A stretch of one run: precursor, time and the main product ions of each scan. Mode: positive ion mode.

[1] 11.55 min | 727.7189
[226.9503, 3019],[253.0566, 2840],[296.1736, 2780],[405.9433, 3194],[488.3351, 2840],[685.4345, 9880],[686.4344, 10000],[688.4802, 2958],[725.5684, 2958],[726.1854, 3491]

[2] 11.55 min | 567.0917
[158.9624, 7808],[226.9510, 7251],[282.3163, 3010],[294.9382, 2751],[362.9238, 10000],[430.9158, 2861],[498.9036, 2379],[522.5615, 2156],[565.3383, 2454],[565.3709, 4312]

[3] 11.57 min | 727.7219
[158.9671, 2309],[226.9483, 3043],[321.8667, 1993],[640.8792, 2134],[685.4325, 10000],[686.4445, 5840],[708.6360, 2063],[723.5386, 1993],[725.4467, 2343],[725.5807, 2168]

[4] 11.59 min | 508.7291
[141.0573, 2223],[253.2749, 2415],[256.2590, 10000],[257.2668, 2261],[270.3156, 2796],[284.2930, 6170],[298.3586, 2490],[441.2910, 4099],[442.2885, 3028],[506.5619, 2415]

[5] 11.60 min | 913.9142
[226.9506, 10000],[401.9428, 5764],[494.5605, 9725],[495.5665, 5000],[657.3483, 8544],[658.3368, 4794],[659.3541, 5697],[751.5294, 5697],[909.6523, 8406],[911.6111, 4722]

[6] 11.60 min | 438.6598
[143.0660, 7183],[189.0090, 9528],[217.1036, 7183],[232.9772, 6559],[266.2809, 7340],[309.9652, 7965],[337.1705, 7807],[369.1617, 10000],[371.1801, 7183],[436.3328, 8279]

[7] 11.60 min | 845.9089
[158.9658, 4202],[226.9506, 7935],[279.0847, 7867],[280.0811, 4265],[297.0965, 5600],[305.2682, 3934],[430.9113, 4734],[543.3331, 4666],[545.3051, 8197],[843.5214, 10000]

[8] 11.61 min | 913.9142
[362.9270, 1994],[364.0872, 1645],[494.5677, 10000],[495.5622, 1945],[522.5930, 2269],[657.3406, 6407],[658.3267, 1870],[659.3563, 4862],[849.5569, 8599],[850.5536, 2194]

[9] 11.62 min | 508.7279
[230.1161, 1528],[245.0373, 1528],[256.2625, 10000],[257.2673, 1667],[284.2932, 5809],[285.2983, 3001],[438.2357, 1695],[441.2973, 4002],[463.2903, 1612],[469.3267, 2417]

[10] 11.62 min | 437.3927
[184.8849, 8674],[226.2511, 9051],[304.9763, 9242],[320.8660, 8674],[355.2764, 9619],[357.1314, 8865],[374.3522, 8865],[435.2330, 9428],[435.2906, 10000],[435.4024, 8674]

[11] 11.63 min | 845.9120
[158.9629, 3145],[233.0819, 3074],[279.0832, 3357],[280.0843, 2402],[362.9239, 2686],[523.3278, 2402],[545.3059, 10000],[546.3054, 2438],[843.5549, 2651],[843.7092, 2297]

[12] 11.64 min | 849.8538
[108.0814, 1711],[226.9522, 2301],[233.0746, 2537],[280.1000, 1711],[545.3066, 10000],[546.3142, 3185],[785.5807, 2094],[845.6152, 5663],[846.6097, 4778],[847.5978, 3008]

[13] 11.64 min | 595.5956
[120.9825, 6297],[184.8880, 6297],[331.1749, 4888],[362.9182, 4593],[482.8109, 5483],[506.5539, 4445],[525.2892, 10000],[576.4968, 5630],[593.3583, 6001],[593.5335, 5335]

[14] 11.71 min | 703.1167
[129.9901, 1313],[158.9648, 1804],[200.9489, 1715],[226.9505, 10000],[294.9336, 1693],[362.9269, 5166],[430.9152, 5591],[498.8952, 1537],[699.4854, 1937],[701.3771, 1537]

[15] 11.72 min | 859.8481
[150.1318, 4305],[158.9616, 4240],[226.9482, 8080],[409.1567, 3775],[441.3026, 10000],[456.8465, 3642],[631.3328, 4105],[720.4383, 3445],[856.5723, 6490],[857.6061, 5230]

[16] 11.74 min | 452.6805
[147.0631, 6809],[175.0156, 6667],[200.1034, 6232],[284.8404, 6667],[297.1020, 6667],[321.1620, 7967],[350.1421, 7097],[365.1092, 6232],[413.2659, 10000],[450.3373, 7532]

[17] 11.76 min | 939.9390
[226.9459, 3607],[362.9261, 2791],[401.9375, 2963],[522.5911, 10000],[523.5998, 4721],[524.6066, 3262],[525.6091, 3133],[659.3582, 4766],[683.3531, 4939],[771.4663, 3564]

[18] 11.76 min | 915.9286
[172.1186, 1562],[174.1370, 1562],[226.9517, 5059],[300.9823, 1844],[413.2723, 1719],[494.5641, 10000],[495.5719, 2218],[496.5701, 3187],[522.5935, 2093],[913.5814, 3624]

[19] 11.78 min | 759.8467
[495.5581, 1838],[535.3192, 2126],[536.3290, 3533],[537.3199, 1925],[647.4473, 10000],[648.4490, 3764],[756.4739, 3274],[756.5673, 2183],[756.6317, 1752],[757.5355, 2814]

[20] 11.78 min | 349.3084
[148.8272, 5162],[165.9135, 5602],[217.0799, 4285],[261.1400, 4176],[289.1375, 4725],[301.1760, 4176],[347.0953, 4504],[347.1666, 10000],[347.1830, 6042],[347.2473, 5275]

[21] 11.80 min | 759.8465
[226.9489, 4086],[243.9379, 2736],[253.0661, 2600],[535.3245, 6992],[587.4682, 2330],[624.8526, 2533],[647.4470, 10000],[648.4504, 2803],[693.4783, 2566],[756.5629, 3209]

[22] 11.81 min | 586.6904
[147.0632, 5409],[157.0800, 5648],[177.1304, 5409],[209.1194, 5528],[226.9491, 10000],[294.9421, 5881],[362.9243, 6705],[379.9280, 9528],[430.9088, 6000],[445.3271, 6472]

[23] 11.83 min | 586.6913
[226.9514, 7044],[245.1152, 5047],[281.9030, 5140],[311.9406, 5234],[379.9177, 10000],[391.1516, 4759],[447.9112, 4855],[515.7858, 5519],[583.3429, 6380],[584.3880, 4759]

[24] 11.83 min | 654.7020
[216.9278, 1031],[226.9533, 1923],[255.2324, 1014],[430.9301, 944],[586.4764, 10000],[587.4824, 6084],[588.4855, 1346],[611.5400, 927],[651.4233, 1066],[652.2610, 961]

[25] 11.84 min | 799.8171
[226.9517, 10000],[239.2343, 2166],[314.2758, 1959],[359.2552, 2336],[430.9184, 1959],[441.2943, 2062],[497.3148, 7388],[498.3103, 2166],[566.8929, 2062],[797.5403, 2130]

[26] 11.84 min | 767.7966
[226.9508, 10000],[362.9221, 3198],[463.3052, 3901],[498.8960, 4119],[543.2668, 4092],[566.8871, 1951],[634.8727, 2603],[655.4008, 1897],[702.8602, 2141],[765.5373, 2006]

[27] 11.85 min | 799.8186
[158.9642, 1908],[226.9510, 4427],[313.2760, 2824],[430.9102, 1603],[494.5649, 1857],[497.3115, 10000],[543.2919, 4019],[544.3077, 1730],[796.5241, 1704],[797.4932, 1679]

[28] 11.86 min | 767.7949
[158.9612, 4392],[226.9499, 10000],[362.9264, 2267],[498.9092, 3831],[543.2751, 4321],[566.8922, 2079],[634.8699, 2079],[655.3988, 3762],[656.3935, 2009],[765.4816, 2406]

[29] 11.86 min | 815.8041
[179.1143, 6627],[204.0863, 6276],[226.9455, 6510],[320.1508, 5930],[323.1017, 5813],[375.2079, 5813],[522.5991, 7440],[525.8305, 5930],[813.5670, 10000],[813.7060, 6510]

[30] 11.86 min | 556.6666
[122.0949, 2857],[216.9341, 3393],[262.2556, 3215],[312.2892, 4285],[418.2179, 2977],[420.8954, 2798],[508.5460, 8630],[509.5435, 10000],[518.5087, 3810],[554.3697, 5835]

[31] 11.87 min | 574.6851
[120.0719, 6468],[265.2649, 6343],[333.1175, 6343],[349.1834, 8052],[405.3553, 6223],[441.3092, 10000],[516.4823, 6223],[531.5270, 9030],[554.5153, 9640],[572.5252, 9880]

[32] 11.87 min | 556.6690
[122.0974, 5462],[256.2578, 5740],[265.9572, 5740],[284.2538, 7500],[467.5370, 6019],[508.5418, 10000],[510.5497, 6851],[516.5052, 4817],[536.4863, 8702],[553.3900, 5462]

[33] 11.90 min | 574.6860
[157.0828, 5342],[219.9513, 5050],[254.0963, 5050],[265.9614, 5631],[380.2856, 6119],[541.8514, 5631],[544.2810, 5827],[572.1594, 5631],[572.4312, 6408],[572.5212, 10000]

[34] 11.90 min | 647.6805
[211.0666, 2703],[226.9487, 4081],[229.0766, 3163],[352.8923, 4488],[423.1983, 3468],[424.1992, 2908],[450.2836, 2908],[535.3218, 10000],[536.3233, 4234],[576.4821, 8468]

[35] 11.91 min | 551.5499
[133.1007, 1298],[262.2515, 6182],[263.2519, 2487],[503.2434, 1225],[504.4690, 2468],[508.5494, 10000],[509.5475, 2271],[516.4752, 2559],[534.4887, 6792],[535.4932, 2810]

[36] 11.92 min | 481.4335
[108.0900, 2785],[265.9607, 2658],[271.0762, 2974],[348.9903, 2847],[353.1956, 3036],[390.3429, 2785],[441.3014, 10000],[442.3081, 2785],[443.3009, 3101],[462.5131, 2785]

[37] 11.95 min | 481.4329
[177.1067, 2621],[226.9492, 3932],[228.2249, 2349],[232.1280, 3168],[237.2180, 2567],[253.1771, 2621],[414.2356, 2458],[441.2988, 10000],[441.3785, 2458],[479.2555, 2458]

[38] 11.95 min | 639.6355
[122.0990, 1473],[158.9619, 2407],[261.1279, 1841],[283.2594, 3201],[311.2916, 1615],[569.3073, 2492],[570.3428, 1587],[574.4808, 10000],[575.4845, 2095],[636.4334, 1728]

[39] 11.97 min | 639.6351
[226.9495, 10000],[270.0662, 6511],[271.1473, 8023],[439.2659, 7208],[495.5591, 9298],[570.3240, 9185],[602.3983, 6742],[636.4015, 6624],[637.3770, 9647],[637.4326, 8371]

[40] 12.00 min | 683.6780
[145.1014, 5803],[226.9505, 6541],[264.2728, 5927],[362.9240, 10000],[452.5205, 6051],[454.2193, 6913],[485.8732, 6422],[662.6008, 5803],[664.4715, 5803],[680.4717, 5927]

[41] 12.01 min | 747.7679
[205.0858, 4347],[226.9504, 4313],[251.0923, 10000],[575.3561, 5753],[687.4759, 3694],[688.4919, 3332],[744.5408, 6733],[744.8246, 3464],[745.5499, 4216],[745.8311, 4609]

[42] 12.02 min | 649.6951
[146.9817, 1807],[158.9627, 2618],[167.0706, 2928],[213.0785, 3023],[362.9220, 2897],[447.9060, 2273],[477.3255, 1963],[537.3298, 2118],[646.5057, 1838],[647.4474, 10000]

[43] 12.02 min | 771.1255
[158.9624, 4260],[226.9499, 10000],[251.0881, 3037],[362.9239, 3668],[430.9164, 8706],[441.3153, 3446],[494.5617, 3185],[498.8917, 6036],[566.8933, 5926],[702.8613, 3407]

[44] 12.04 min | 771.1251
[158.9601, 2725],[226.9498, 10000],[362.9243, 3230],[382.2204, 2753],[430.9111, 4158],[498.8972, 3230],[566.8874, 3735],[634.8705, 4186],[702.8577, 3680],[767.5943, 2220]

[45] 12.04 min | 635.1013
[158.9642, 7456],[163.1477, 2314],[226.9512, 10000],[227.9578, 1829],[362.9279, 7827],[430.9143, 6973],[432.9128, 1686],[498.8980, 3228],[569.3065, 3457],[633.4391, 2800]

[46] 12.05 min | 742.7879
[205.0880, 2766],[226.9518, 6880],[251.0911, 10000],[269.0958, 2847],[306.1318, 2886],[469.9258, 5850],[537.9142, 3281],[575.3417, 2886],[635.3905, 2805],[684.5200, 4189]

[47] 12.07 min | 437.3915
[155.0847, 6081],[184.8948, 7569],[214.2500, 5541],[236.9892, 6756],[322.8560, 5675],[331.0695, 5134],[371.1677, 5809],[389.2081, 6488],[435.2148, 10000],[435.2899, 6350]

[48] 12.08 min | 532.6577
[158.9631, 8884],[226.9512, 9388],[227.9553, 3742],[251.1244, 3688],[474.9236, 3018],[486.2510, 3130],[529.3083, 2850],[529.3970, 3631],[529.8168, 3073],[530.5225, 10000]

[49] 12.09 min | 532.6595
[158.9640, 3644],[226.9529, 10000],[243.9436, 2864],[307.1780, 2916],[366.1234, 4581],[497.3085, 3334],[529.3166, 4062],[529.3789, 3853],[529.8295, 6147],[530.5369, 5000]

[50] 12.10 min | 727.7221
[119.0882, 5126],[150.1249, 5380],[173.0768, 5062],[197.9881, 3859],[681.4731, 7657],[685.4431, 6393],[686.4377, 10000],[687.4525, 4304],[725.4322, 4746],[725.6081, 5190]

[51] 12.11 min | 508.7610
[226.9482, 4012],[236.2395, 5430],[256.2660, 4567],[264.2714, 10000],[283.1856, 3703],[438.2477, 6479],[439.2203, 3703],[471.1115, 3886],[474.4730, 5061],[492.4785, 8395]

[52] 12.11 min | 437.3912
[312.1638, 9412],[359.3742, 10000],[369.0797, 9608],[371.2296, 7845],[377.2549, 8237],[378.2061, 7453],[389.1691, 7453],[393.2619, 8041],[398.9762, 8433],[435.2596, 8237]

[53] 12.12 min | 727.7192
[119.0887, 7649],[214.1540, 5213],[226.9507, 6890],[293.1695, 6389],[294.9368, 4708],[306.2441, 5044],[685.4406, 8658],[686.4346, 10000],[725.5101, 5379],[725.8406, 4959]

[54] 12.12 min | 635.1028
[158.9643, 4468],[193.1660, 1232],[226.9513, 10000],[294.9375, 1587],[362.9271, 5742],[430.9125, 6826],[498.9039, 2172],[632.4636, 1691],[632.5153, 1461],[633.4390, 1357]

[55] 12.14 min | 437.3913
[172.1125, 6267],[184.8916, 5304],[295.2210, 6024],[300.9697, 10000],[321.1501, 5907],[328.0146, 5786],[423.3464, 5786],[435.1440, 5304],[435.1965, 6146],[435.2265, 5543]

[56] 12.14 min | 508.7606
[102.0892, 6067],[158.9620, 6177],[259.1238, 6177],[264.2690, 10000],[265.2720, 7416],[316.8007, 6517],[371.1742, 9325],[422.2377, 8091],[441.3033, 8985],[506.2722, 6177]

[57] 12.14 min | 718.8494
[158.9612, 7849],[222.1504, 4545],[226.9503, 10000],[362.9227, 5534],[379.9190, 5702],[447.9060, 8591],[507.5444, 5287],[650.4574, 4872],[715.4133, 8260],[716.6013, 5124]

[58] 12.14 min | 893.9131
[135.0066, 3521],[173.0744, 3710],[226.9559, 10000],[265.1413, 3270],[301.2236, 3270],[347.2912, 3207],[362.9291, 4591],[605.3276, 3961],[861.6829, 3207],[890.6453, 4274]

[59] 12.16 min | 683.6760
[175.9576, 7775],[183.1612, 9680],[226.9483, 7621],[247.1393, 7935],[362.9286, 8254],[409.1789, 9367],[430.9229, 10000],[543.5219, 7775],[597.3350, 9680],[681.6045, 8887]

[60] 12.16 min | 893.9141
[226.9543, 9193],[265.9532, 7465],[314.1709, 7199],[404.9278, 7330],[438.9494, 6931],[494.5656, 10000],[497.2996, 9328],[861.5626, 7730],[863.5776, 7730],[890.5143, 9193]

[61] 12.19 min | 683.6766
[255.2433, 8332],[287.1603, 8190],[301.0401, 9166],[518.2860, 8746],[603.3882, 8610],[614.3507, 10000],[638.5226, 8332],[646.5821, 7912],[658.8071, 8468],[680.5242, 9722]

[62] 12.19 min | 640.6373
[171.1347, 4473],[226.9565, 4473],[265.9595, 5791],[283.2647, 7545],[375.1978, 5177],[390.2649, 4473],[490.9968, 4473],[637.4488, 6404],[638.6031, 7892],[638.6784, 10000]

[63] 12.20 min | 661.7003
[179.0688, 2724],[207.0687, 2551],[225.0750, 3245],[325.0930, 2260],[377.1985, 2840],[419.2043, 2435],[430.9090, 2435],[437.2129, 2551],[549.3378, 10000],[550.3442, 3506]

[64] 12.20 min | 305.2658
[122.1103, 7460],[212.2362, 10000],[265.1371, 7630],[303.1386, 5595],[303.1837, 6105]

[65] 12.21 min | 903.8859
[158.9630, 2045],[226.9515, 10000],[227.9545, 2045],[362.9254, 4697],[430.9102, 1505],[566.8922, 3079],[634.8692, 1887],[759.5705, 2494],[770.8454, 2202],[902.1103, 2247]

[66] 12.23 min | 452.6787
[223.0964, 8748],[228.2643, 8748],[293.8060, 9169],[329.1709, 9584],[385.1833, 10000],[413.1759, 8748],[419.7455, 9790],[449.4271, 9374],[450.2737, 9584],[450.3858, 8958]

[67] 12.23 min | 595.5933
[151.1501, 2236],[158.9588, 1983],[234.2278, 2152],[268.3311, 2236],[283.2551, 2195],[362.9248, 2405],[411.1360, 2110],[427.3125, 2152],[525.2823, 10000],[570.3916, 2615]

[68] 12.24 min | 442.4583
[158.9628, 9077],[173.0763, 6308],[184.8908, 6769],[203.0560, 6462],[214.1155, 6308],[240.9780, 9538],[307.1248, 6615],[315.1052, 7077],[400.2716, 10000],[440.5126, 7538]

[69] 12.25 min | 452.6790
[108.0818, 7311],[121.8752, 7165],[247.0888, 6420],[311.1903, 8807],[357.1592, 6566],[386.2302, 6566],[393.2091, 7462],[434.2715, 9703],[449.4783, 10000],[450.3688, 7165]

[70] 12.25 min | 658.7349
[161.0596, 2515],[179.0685, 2349],[207.0657, 4802],[225.0763, 10000],[377.1921, 4016],[437.2110, 2893],[489.3191, 7544],[549.3361, 3120],[601.4429, 6016],[656.4813, 3333]

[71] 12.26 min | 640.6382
[184.1073, 9700],[226.9503, 7174],[232.8008, 6162],[283.2600, 5857],[355.2188, 7475],[430.9194, 6463],[570.4830, 10000],[637.5336, 5962],[637.6621, 6769],[638.4820, 6463]

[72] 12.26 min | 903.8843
[158.9656, 1544],[226.9506, 10000],[362.9236, 3157],[430.9207, 3640],[498.9041, 1866],[566.8954, 1475],[595.8210, 1360],[634.8737, 3433],[658.4997, 1383],[770.8469, 4424]

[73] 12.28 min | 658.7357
[161.0587, 3628],[179.0701, 4766],[207.0659, 3408],[225.0748, 10000],[377.1942, 2368],[437.2115, 2272],[489.3163, 5723],[550.3435, 2285],[601.4417, 6675],[602.4508, 2771]

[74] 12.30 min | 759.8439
[303.1303, 2665],[405.2094, 2621],[535.3146, 6113],[647.4473, 10000],[696.5190, 2839],[756.4633, 3015],[756.5264, 4367],[757.4626, 5636],[757.5455, 3232],[757.6166, 2752]

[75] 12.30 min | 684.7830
[122.0945, 4069],[179.0632, 8695],[225.0743, 9173],[281.0516, 4069],[355.2129, 4829],[429.0896, 7036],[429.5224, 4001],[467.3245, 10000],[681.5742, 4415],[682.4134, 4415]

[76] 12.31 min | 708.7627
[439.1984, 2898],[495.2634, 10000],[496.2654, 3879],[551.3234, 7554],[552.3336, 2290],[607.3875, 2788],[663.4471, 6450],[664.4509, 3784],[665.4659, 1309],[705.5062, 1168]

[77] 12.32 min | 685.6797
[225.0788, 1112],[226.9482, 885],[331.7318, 872],[355.0632, 1340],[429.0779, 784],[430.9083, 1100],[657.6622, 860],[682.5847, 999],[683.4327, 10000],[683.6214, 910]

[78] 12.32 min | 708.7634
[439.2026, 2135],[495.2640, 10000],[496.2677, 4707],[497.2661, 915],[551.3236, 4080],[552.3268, 1901],[607.3908, 1573],[608.3975, 1503],[663.4520, 8003],[664.4560, 2979]

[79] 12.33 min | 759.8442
[122.0958, 3381],[303.1801, 3188],[320.1487, 5266],[498.9015, 3332],[517.3069, 3381],[647.4489, 6328],[648.4521, 4394],[756.5322, 6522],[757.4487, 3526],[757.5304, 10000]

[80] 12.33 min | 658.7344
[207.0653, 5106],[225.0750, 10000],[226.9513, 3117],[355.2152, 2316],[383.1416, 2168],[434.2539, 3324],[495.2701, 2463],[546.3807, 2553],[601.4581, 2255],[656.5562, 2463]

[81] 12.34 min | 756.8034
[94.0617, 6765],[226.9507, 7051],[320.1487, 7241],[362.9274, 5048],[647.4479, 7478],[685.4340, 10000],[686.4310, 5907],[696.5262, 4668],[697.5173, 6814],[712.3751, 6096]

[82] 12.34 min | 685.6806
[665.4571, 1367],[683.4350, 10000]

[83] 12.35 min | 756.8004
[94.0627, 2808],[226.9515, 3108],[302.1394, 3157],[320.1485, 8569],[584.3968, 2481],[585.3958, 2030],[685.4315, 10000],[686.4400, 6163],[711.3835, 2981],[712.3909, 2881]

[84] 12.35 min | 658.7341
[207.0633, 4562],[225.0759, 7703],[434.2542, 2798],[439.2036, 8431],[489.3120, 3180],[495.2643, 10000],[546.3716, 5901],[547.3796, 3180],[607.3905, 2989],[656.5522, 2566]

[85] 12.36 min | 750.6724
[226.9517, 840],[419.2422, 869],[419.7540, 720],[439.1997, 748],[685.4339, 5044],[686.4420, 812],[709.3808, 10000],[710.3851, 3340],[711.3799, 4636],[712.3829, 1923]

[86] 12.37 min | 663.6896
[225.0743, 1168],[383.1405, 2007],[439.2020, 9795],[495.2664, 10000],[496.2675, 2763],[497.2744, 1396],[549.3423, 1282],[551.3311, 2036],[607.3913, 4727],[661.4601, 9795]

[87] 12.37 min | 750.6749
[226.9480, 649],[663.4475, 856],[685.4355, 4109],[686.4373, 1381],[709.3827, 10000],[710.3826, 6182],[711.3804, 5557],[712.3841, 1968],[713.3813, 668],[747.8397, 525]

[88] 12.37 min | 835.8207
[158.9634, 842],[173.0776, 10000],[175.1232, 798],[226.9496, 6143],[294.9368, 737],[430.9156, 877],[566.8897, 1385],[634.8755, 869],[702.8677, 1061],[770.8521, 597]

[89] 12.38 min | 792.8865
[130.1586, 10000],[131.1608, 2042],[136.1105, 9282],[226.9517, 2021],[463.2810, 2021],[463.7821, 1578],[592.8098, 1305],[686.4398, 1348],[709.3829, 1685],[789.4451, 1558]

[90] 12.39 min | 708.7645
[439.2026, 2279],[440.2068, 886],[495.2661, 9393],[496.2690, 2655],[551.3280, 5050],[552.3305, 1736],[607.3881, 1948],[663.4532, 10000],[664.4544, 3572],[665.4576, 786]

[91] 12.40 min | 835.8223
[158.9602, 922],[173.0778, 10000],[174.0826, 884],[226.9517, 2795],[362.9259, 581],[430.9089, 841],[566.8899, 1460],[634.8696, 569],[766.5745, 587],[770.8341, 513]

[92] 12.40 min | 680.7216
[439.2009, 3386],[495.2630, 6890],[496.2655, 2964],[551.3223, 2064],[552.3295, 2096],[607.3853, 1693],[663.4535, 10000],[664.4547, 4077],[665.4639, 1302],[678.4624, 912]

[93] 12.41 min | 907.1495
[226.9493, 10000],[245.0991, 5195],[362.9218, 2627],[498.9078, 2373],[566.8927, 2177],[634.8760, 2803],[702.8636, 3040],[839.6297, 2568],[903.5606, 3118],[904.5748, 3098]

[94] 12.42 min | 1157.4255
[226.9490, 985],[362.9236, 545],[422.1746, 363],[430.9073, 538],[492.2807, 356],[494.5658, 10000],[495.5646, 3445],[496.5718, 664],[685.4452, 517],[838.8556, 378]

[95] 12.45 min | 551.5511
[209.0395, 6975],[260.9389, 3668],[264.2696, 10000],[265.9542, 3595],[299.3676, 3811],[351.1570, 3883],[481.2641, 5036],[482.2728, 3668],[503.3066, 3740],[508.5741, 4028]

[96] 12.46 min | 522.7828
[234.9563, 4951],[265.9606, 5150],[270.3146, 10000],[342.2656, 5446],[357.1553, 5742],[437.5031, 5446],[439.1402, 4951],[455.3050, 4850],[464.5230, 7228],[487.7784, 5049]

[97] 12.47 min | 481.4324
[153.9023, 3542],[184.1072, 4174],[265.9630, 3542],[268.1228, 3936],[315.1549, 3622],[441.3030, 10000],[442.3001, 5906],[456.2230, 3306],[476.4418, 5040],[478.2788, 5040]

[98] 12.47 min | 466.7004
[155.0647, 3495],[173.0764, 3657],[215.0834, 3495],[226.9487, 10000],[265.9623, 4796],[328.9113, 3739],[463.2885, 5284],[463.7758, 3901],[464.2813, 6665],[464.3141, 5528]

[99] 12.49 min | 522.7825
[216.9236, 4845],[254.3183, 3865],[269.2998, 3558],[270.3161, 10000],[322.9766, 3313],[337.1566, 2945],[488.8284, 3067],[506.4855, 4845],[520.5814, 5275],[522.7800, 3497]

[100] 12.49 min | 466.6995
[123.1170, 4167],[177.0566, 4583],[214.2493, 3835],[226.9481, 10000],[265.9627, 6836],[432.2868, 4917],[456.3327, 4666],[463.2656, 3835],[464.2854, 9332],[466.7022, 3667]

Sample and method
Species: Cyanobacteria
Mass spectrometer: maXis
Preparation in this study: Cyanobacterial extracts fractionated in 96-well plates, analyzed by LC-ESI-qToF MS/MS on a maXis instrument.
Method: LC-ESI-qToF MS/MS, maXis
Data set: Cyanobacteria
Accession: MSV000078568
